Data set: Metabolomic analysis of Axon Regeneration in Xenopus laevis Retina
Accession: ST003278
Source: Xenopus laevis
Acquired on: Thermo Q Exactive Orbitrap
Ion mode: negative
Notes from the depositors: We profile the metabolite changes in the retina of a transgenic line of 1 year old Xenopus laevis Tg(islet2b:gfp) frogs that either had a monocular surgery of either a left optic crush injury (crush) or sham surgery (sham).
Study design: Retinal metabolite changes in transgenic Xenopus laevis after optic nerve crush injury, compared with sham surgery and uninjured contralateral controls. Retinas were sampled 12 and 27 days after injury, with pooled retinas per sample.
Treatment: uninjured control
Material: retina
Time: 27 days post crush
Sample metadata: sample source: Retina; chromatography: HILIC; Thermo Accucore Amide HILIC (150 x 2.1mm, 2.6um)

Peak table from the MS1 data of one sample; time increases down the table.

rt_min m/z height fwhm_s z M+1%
0.90 339.2000 4.7e3 15 - -
0.90 204.7910 4.6e3 7 - -
0.90 265.8510 4.4e3 14 - -
0.90 119.9458 4.4e3 8 - -
0.90 161.8748 4.3e3 8 - -
0.90 138.9058 4.0e3 15 - -
0.90 117.0182 3.9e3 14 - -
0.90 520.9101 3.8e3 7 - -
0.90 211.0178 3.8e3 17 - -
0.90 245.9471 3.6e3 15 - -
0.90 206.7887 3.5e3 10 - -
0.90 239.7600 3.2e3 10 - -
0.90 187.0412 3.2e3 8 - -
0.90 318.7982 3.1e3 15 - -
0.90 208.7860 3.0e3 10 - -
0.90 156.9956 3.0e3 12 - -
0.90 199.8863 2.7e3 10 - -
0.90 135.9118 2.7e3 6 - -
0.90 315.8043 2.7e3 13 - -
0.90 178.9036 2.7e3 13 - -
0.90 312.1721 2.7e3 9 - -
0.90 191.9283 2.6e3 14 - -
0.90 260.9163 2.6e3 12 - -
0.90 306.9192 2.6e3 14 - -
0.90 488.0745 2.6e3 13 - -
0.90 297.8272 2.5e3 9 - -
0.90 267.9529 2.5e3 15 - -
0.90 143.8641 2.4e3 16 - -
0.90 326.1878 2.4e3 14 - -
0.90 179.8411 2.3e3 16 - -
0.90 296.7436 2.3e3 9 - -
0.90 116.9273 2.3e3 7 - -
0.90 121.9119 2.2e3 6 - -
0.90 127.8689 2.2e3 13 - -
0.90 789.3603 2.1e3 35 - -
0.90 317.8013 1.8e3 7 - -
0.92 91.0052 2.7e3 10 - -
0.92 195.8039 2.7e3 25 - -
0.92 87.7091 2.5e3 23 - -
0.94 138.8591 2.3e4 7 - -
